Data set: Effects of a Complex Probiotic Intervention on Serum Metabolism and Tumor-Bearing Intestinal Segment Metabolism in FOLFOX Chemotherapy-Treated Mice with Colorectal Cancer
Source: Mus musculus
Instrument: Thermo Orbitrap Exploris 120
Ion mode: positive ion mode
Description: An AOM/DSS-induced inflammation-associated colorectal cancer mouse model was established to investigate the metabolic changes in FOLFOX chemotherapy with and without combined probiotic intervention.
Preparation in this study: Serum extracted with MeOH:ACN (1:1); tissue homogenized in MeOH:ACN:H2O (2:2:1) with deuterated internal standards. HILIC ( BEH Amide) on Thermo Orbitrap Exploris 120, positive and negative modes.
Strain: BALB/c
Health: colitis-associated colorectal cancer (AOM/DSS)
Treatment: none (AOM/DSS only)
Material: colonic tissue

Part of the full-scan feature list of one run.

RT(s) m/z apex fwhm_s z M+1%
208 244.094 4.2e5 3 - -
208 371.924 4.0e5 4 - -
208 347.963 3.8e5 4 - -
208 265.960 3.5e5 5 - -
208 307.970 3.2e5 5 - -
208 437.896 2.9e5 4 - -
208 120.003 2.5e5 6 - -
208 413.934 2.3e5 4 - -
208 453.927 2.0e5 3 - -
208 415.914 1.7e5 3 - -
208 182.092 1.5e5 10 - -
208 254.147 1.5e5 10 - -
208 76.039 2.2e5 8 - -
208 274.139 2.1e5 3 - -
208 119.118 2.0e5 12 - -
208 332.192 1.8e5 3 - -
208 157.097 1.5e5 4 - -
209 121.079 2.5e6 3 - -
209 99.055 1.7e6 4 - -
209 74.096 1.0e6 16 - -
209 97.076 7.3e5 16 - -
209 246.119 5.5e5 4 - -
209 190.143 4.5e5 4 - -
209 131.081 4.4e5 5 - -
209 84.081 4.4e5 14 - -
209 160.097 3.7e5 12 - -
209 127.123 3.1e5 14 - -
209 132.066 3.0e5 10 - -
209 75.055 3.0e5 10 - -
209 70.065 2.7e5 15 - -
209 281.149 2.5e5 3 - -
209 125.082 2.4e5 7 - -
209 229.962 2.3e5 9 - -
209 104.066 2.2e5 3 - -
209 286.187 1.8e5 8 - -
209 180.978 1.5e5 12 - -
209 303.177 1.5e5 14 - -
210 102.066 4.3e5 8 - -
210 152.070 3.1e5 16 - -
210 295.934 2.7e5 11 - -
210 210.017 2.0e5 3 - -
210 125.071 1.5e5 14 - -
210 166.053 1.1e6 4 - -
210 142.134 9.9e5 9 1 8
210 284.160 9.2e5 4 1 14
210 270.156 4.2e5 5 - -
210 231.145 3.4e5 3 - -
210 253.923 3.0e5 13 - -
210 212.974 3.0e5 3 - -
210 190.992 2.9e5 3 - -
210 74.060 2.5e5 14 - -
210 184.920 2.5e5 11 - -
210 220.092 2.5e5 3 - -
210 264.056 1.6e5 3 - -
211 120.065 1.5e6 13 - -
211 72.081 1.3e6 14 - -
211 89.107 1.2e6 14 - -
211 275.135 7.6e5 3 - -
211 147.168 2.6e5 11 - -
211 246.108 2.5e5 5 - -
211 189.970 2.4e5 11 - -
211 199.119 2.2e5 6 - -
211 242.074 1.9e5 3 - -
211 252.967 1.5e5 3 - -
212 114.066 1.9e6 14 - -
212 230.113 1.5e6 4 1 7
212 156.149 6.3e5 16 - -
212 288.166 5.1e5 4 - -
212 257.124 3.5e5 14 - -
212 358.197 2.6e5 4 - -
212 106.086 2.2e5 14 - -
212 129.102 2.1e5 14 - -
212 332.095 2.1e5 8 - -
212 198.112 1.8e5 3 - -
212 217.129 2.9e6 3 1 8
212 278.076 1.6e6 5 1 9
212 160.108 9.4e5 4 - -
212 204.003 8.9e5 3 - -
212 116.070 8.8e5 14 - -
212 215.139 8.2e5 5 - -
212 224.068 8.1e5 3 - -
212 318.986 7.6e5 5 - -
212 375.235 5.7e5 4 - -
212 120.011 5.1e5 3 - -
212 306.159 5.0e5 5 1 19
212 184.073 4.6e5 3 - -
212 345.079 4.3e5 3 - -
212 88.112 3.9e5 15 - -
212 289.187 3.8e5 10 - -
212 88.021 3.5e5 3 - -
212 255.145 3.2e5 5 - -
212 175.108 2.9e5 5 - -
212 400.989 2.8e5 3 - -
212 402.969 2.3e5 4 - -
212 521.283 2.0e5 4 - -
212 111.091 1.9e5 14 - -
212 234.133 1.7e5 3 - -
212 163.050 1.6e5 13 - -
212 231.032 1.6e5 6 - -
213 279.050 2.6e6 3 - -
213 174.087 1.5e6 5 1 7
213 253.014 1.5e6 5 - -
213 213.022 1.3e6 6 - -
213 169.058 1.2e6 5 - -
213 359.091 9.8e5 3 - -
213 273.043 8.7e5 5 - -
213 101.071 8.4e5 5 - -
213 148.074 7.2e5 5 - -
213 295.025 6.7e5 4 - -
213 232.165 6.5e5 10 - -
213 379.007 6.3e5 3 - -
213 231.108 5.5e5 4 - -
213 315.166 4.8e5 3 - -
213 297.999 3.8e5 6 - -
213 381.073 3.7e5 3 - -
213 128.070 3.6e5 12 - -
213 294.050 3.5e5 5 - -
213 276.017 3.4e5 7 - -
213 248.160 3.3e5 9 - -
213 102.055 2.5e5 12 - -
213 444.068 2.0e5 5 - -
213 268.988 2.0e5 7 - -
213 381.982 1.9e5 5 - -
213 145.108 1.9e5 10 - -
213 275.171 1.8e5 5 - -
213 385.256 1.6e5 8 - -
213 358.978 1.6e5 3 - -
213 145.133 1.5e5 14 - -
214 172.096 8.5e5 3 - -
214 359.203 7.3e5 3 - -
214 207.014 3.7e5 7 - -
214 80.049 2.4e5 3 - -
214 71.060 2.0e5 7 - -
214 109.102 1.8e5 3 - -
214 93.082 1.9e6 3 - -
214 92.098 1.7e6 3 - -
214 276.155 4.3e5 3 - -
214 203.114 3.9e5 5 - -
214 216.134 2.9e5 5 - -
214 318.065 2.8e5 6 - -
214 287.146 2.1e5 3 - -
215 83.060 2.4e6 13 - -
215 261.101 2.2e6 3 - -
215 218.150 1.9e6 7 1 11
215 247.128 9.0e5 3 - -
215 107.967 7.1e5 14 - -
215 261.119 6.3e5 3 - -
215 220.105 6.1e5 3 - -
215 240.132 4.3e5 7 - -
215 187.071 3.6e5 3 - -
215 170.128 3.1e5 8 - -
215 283.100 2.7e5 3 - -
215 145.097 2.3e5 3 - -
215 236.079 2.1e5 3 - -
215 347.203 2.0e5 13 - -
215 153.102 1.5e5 6 - -
216 283.083 2.1e6 3 1 11
216 243.011 1.6e6 3 - -
216 199.048 1.4e6 3 - -
216 231.170 1.3e6 3 - -
216 95.060 1.1e6 6 - -
216 178.107 9.5e5 10 - -
216 221.029 9.5e5 3 - -
216 182.081 6.8e5 3 - -
216 299.057 6.6e5 3 - -
216 304.198 6.2e5 4 - -
216 262.128 6.0e5 3 - -
216 255.097 5.9e5 7 - -
216 288.228 4.1e5 4 - -
216 745.420 3.6e5 3 - -
216 297.144 3.4e5 3 - -
216 174.112 2.4e5 3 - -
216 123.055 1.9e5 8 - -
216 168.113 1.5e5 8 - -
216 406.132 1.0e6 8 1 19
216 213.098 8.0e5 11 - -
216 257.161 4.6e5 5 - -
216 260.196 4.2e5 7 - -
216 284.135 4.1e5 8 - -
216 190.082 2.7e5 4 - -
216 422.106 2.7e5 5 - -
216 124.024 2.2e5 13 - -
216 341.181 1.9e5 5 - -
216 331.209 1.6e5 5 - -
217 277.150 2.1e6 4 1 10
217 170.092 1.2e6 5 1 7
217 301.151 1.1e6 3 - -
217 147.114 9.2e5 3 - -
217 190.107 7.5e5 4 - -
217 317.193 6.1e5 5 - -
217 243.108 5.0e5 12 - -
217 168.076 5.0e5 5 - -
217 234.046 3.8e5 3 - -
217 218.113 3.8e5 3 - -
217 388.230 3.7e5 4 - -
217 212.064 3.3e5 3 - -
217 443.202 2.8e5 3 - -
217 302.145 1.9e5 4 - -
217 142.035 1.7e5 12 - -
217 171.113 1.5e5 4 - -
217 173.103 1.5e5 14 - -
217 330.188 1.5e5 3 - -
218 246.181 1.1e6 4 1 14
218 345.224 4.2e5 3 - -
218 389.215 3.0e5 3 - -
218 172.133 2.5e5 4 - -
218 260.027 2.4e5 3 - -
218 179.118 2.3e5 14 - -
218 249.983 2.1e5 4 - -
218 381.213 2.0e5 3 - -
218 310.003 1.6e5 3 - -
218 228.001 1.6e6 4 - -
218 176.128 1.5e6 3 - -
218 184.979 9.6e5 3 - -
218 177.024 9.0e5 6 - -
218 157.083 6.4e5 12 - -
218 233.113 4.8e5 3 - -
218 174.149 4.5e5 3 - -
218 171.088 4.3e5 3 - -
218 122.081 3.9e5 12 - -
218 310.176 3.2e5 10 - -
218 270.120 2.5e5 4 - -
218 166.053 1.8e5 3 - -
218 165.066 1.5e5 14 - -
219 175.119 2.0e6 8 - -
219 184.037 1.8e6 4 - -
219 133.061 1.6e6 7 - -
219 166.026 1.1e6 5 - -
219 106.050 9.8e5 7 - -
219 144.982 8.3e5 14 - -
219 246.011 5.7e5 3 - -
219 140.002 5.4e5 15 - -
219 91.050 4.4e5 5 - -
219 146.980 4.2e5 14 - -
219 442.277 3.3e5 4 - -
219 214.112 3.3e5 3 - -
219 224.029 3.0e5 3 - -
219 136.062 2.7e5 13 - -
219 173.092 2.6e5 3 - -
219 140.118 2.5e5 14 - -
219 103.123 2.2e5 10 - -
219 243.974 2.1e5 3 - -
219 272.125 1.6e5 4 - -
219 164.930 1.6e5 14 - -
219 87.055 1.5e5 7 - -
219 137.045 1.5e5 13 - -
220 132.102 2.2e6 4 - -
220 100.076 1.7e6 3 - -
220 184.133 3.1e5 3 - -
220 579.683 2.6e6 3 - -
220 720.223 8.7e5 5 - -
220 161.130 8.5e5 3 - -
221 783.300 1.9e6 3 - -
221 124.998 1.7e6 4 - -
221 86.096 1.4e6 5 - -
221 240.100 1.4e6 4 - -
221 86.098 9.6e5 5 - -
221 340.100 7.0e5 4 - -
221 662.736 6.9e5 3 - -
222 740.288 2.6e6 3 - -
222 541.208 1.8e6 3 - -
222 71.073 1.4e6 5 - -
222 98.983 1.3e6 5 - -
222 277.083 1.2e6 3 - -
222 71.074 8.1e5 4 - -
222 98.986 1.8e6 4 - -
222 261.604 1.6e6 5 - -
222 521.180 1.3e6 3 - -
222 408.641 1.2e6 3 - -
222 482.202 1.2e6 3 - -
222 166.064 8.7e5 4 - -
222 641.168 8.2e5 4 - -
223 539.154 2.9e6 3 - -
223 244.094 2.7e6 4 - -
223 521.142 2.4e6 3 - -
223 225.100 2.4e6 5 - -
223 627.173 1.9e6 3 - -
223 227.081 1.7e6 5 - -
223 509.162 1.5e6 5 - -
223 384.065 1.5e6 7 - -
223 766.265 1.4e6 3 - -
223 167.010 1.1e6 7 - -
224 266.076 2.8e6 4 - -
224 297.070 2.7e6 4 - -
224 298.063 2.3e6 7 - -
224 386.120 2.0e6 6 - -
224 440.060 7.1e5 4 - -
224 385.128 5.8e5 7 - -
224 198.052 2.8e6 3 - -
224 473.165 2.7e6 3 - -
224 282.050 1.9e6 3 - -
224 463.122 1.6e6 3 - -
224 480.155 1.4e6 2 - -
224 322.072 8.7e5 3 - -
224 441.140 8.4e5 3 - -
224 585.127 5.5e5 3 - -
224 360.124 4.7e5 4 - -
224 176.992 4.4e5 3 - -
224 442.277 3.0e5 9 - -
225 646.175 2.5e6 3 - -
225 690.138 2.3e6 3 - -
225 195.003 2.0e6 4 - -
225 254.019 2.0e6 4 - -
225 883.212 1.7e6 3 - -
225 225.207 1.3e6 18 - -
225 635.325 1.2e6 3 - -
225 318.166 1.1e6 3 - -
225 712.120 1.1e6 2 - -
225 320.036 9.5e5 3 - -
225 229.058 6.0e5 3 - -
225 286.150 4.7e5 4 - -
225 491.057 4.7e5 3 - -
225 170.129 2.1e5 16 - -
226 475.083 2.8e6 3 - -
226 578.304 1.9e6 3 1 30
226 136.064 1.1e6 3 - -
226 497.064 1.0e6 4 - -
226 317.218 7.8e5 5 - -
226 375.198 7.4e5 3 - -
226 153.071 5.1e5 4 - -
226 549.281 5.0e5 3 - -
226 318.177 3.7e5 4 - -
226 107.065 3.0e5 3 - -
226 666.099 2.8e5 3 - -
226 255.098 2.6e5 14 - -
226 197.032 2.6e5 3 - -
226 513.039 2.5e5 3 - -
226 100.076 2.0e5 6 - -
226 247.140 2.0e5 3 - -
226 193.126 1.7e5 8 - -
226 84.044 2.1e6 6 - -
226 192.024 1.7e6 4 - -
226 276.001 1.1e6 5 - -
226 102.055 1.0e6 6 - -
226 429.062 1.0e6 3 - -
226 372.142 7.9e5 3 - -
226 215.139 7.0e5 4 - -
226 289.187 6.4e5 5 - -
226 219.134 6.1e5 3 - -
226 198.038 5.6e5 4 - -
226 89.055 5.6e5 4 - -
226 361.059 5.1e5 3 - -
226 402.246 5.1e5 4 - -
226 345.224 4.4e5 3 - -
226 258.180 4.0e5 5 - -
226 338.183 3.5e5 7 - -
226 361.220 3.1e5 5 - -
226 232.165 3.1e5 3 - -
226 207.998 2.7e5 4 - -
226 360.224 2.7e5 3 - -
226 435.076 2.6e5 3 - -
226 444.281 2.5e5 4 - -
226 142.134 2.5e5 12 - -
226 446.236 2.2e5 3 - -
226 328.057 2.1e5 6 - -
226 342.017 1.8e5 4 - -
226 75.055 1.6e5 15 - -
226 227.223 1.5e5 13 - -
227 112.087 2.7e6 13 - -
227 146.165 2.0e6 13 - -
227 157.061 1.5e6 3 - -
227 284.160 1.1e6 5 1 15
227 198.085 8.6e5 6 - -
227 214.006 6.7e5 4 - -
227 371.240 5.9e5 5 - -
227 227.114 5.3e5 14 - -
227 218.150 4.9e5 7 - -
227 214.058 3.6e5 5 - -
227 234.123 2.9e5 5 - -
227 355.040 2.6e5 5 - -
227 345.005 2.5e5 3 - -
227 229.154 2.4e5 7 - -
227 275.190 2.3e5 5 - -
227 354.178 2.2e5 3 - -
227 220.019 2.2e5 3 - -
227 229.980 2.0e5 3 - -
227 203.150 1.7e5 14 - -
228 201.087 6.7e5 3 - -
228 213.098 6.1e5 14 - -
228 333.058 5.2e5 7 - -
228 346.172 3.4e5 4 - -
228 186.124 3.2e5 7 - -
228 203.139 3.2e5 5 - -
228 95.060 3.0e5 12 - -
228 191.040 2.8e5 8 - -
228 269.161 2.7e5 14 - -
228 404.224 2.2e5 3 - -
228 255.145 1.9e5 7 - -
228 239.149 1.8e5 14 - -
228 169.058 1.6e5 4 - -
228 176.103 2.0e6 7 - -
228 170.092 9.9e5 14 1 8
228 159.076 7.5e5 8 - -
228 249.108 6.3e5 4 - -
228 284.135 4.7e5 13 - -
228 288.130 4.1e5 5 - -
228 270.119 4.0e5 13 - -
228 347.044 3.3e5 3 - -
228 129.066 2.9e5 14 - -
228 177.024 2.4e5 7 - -
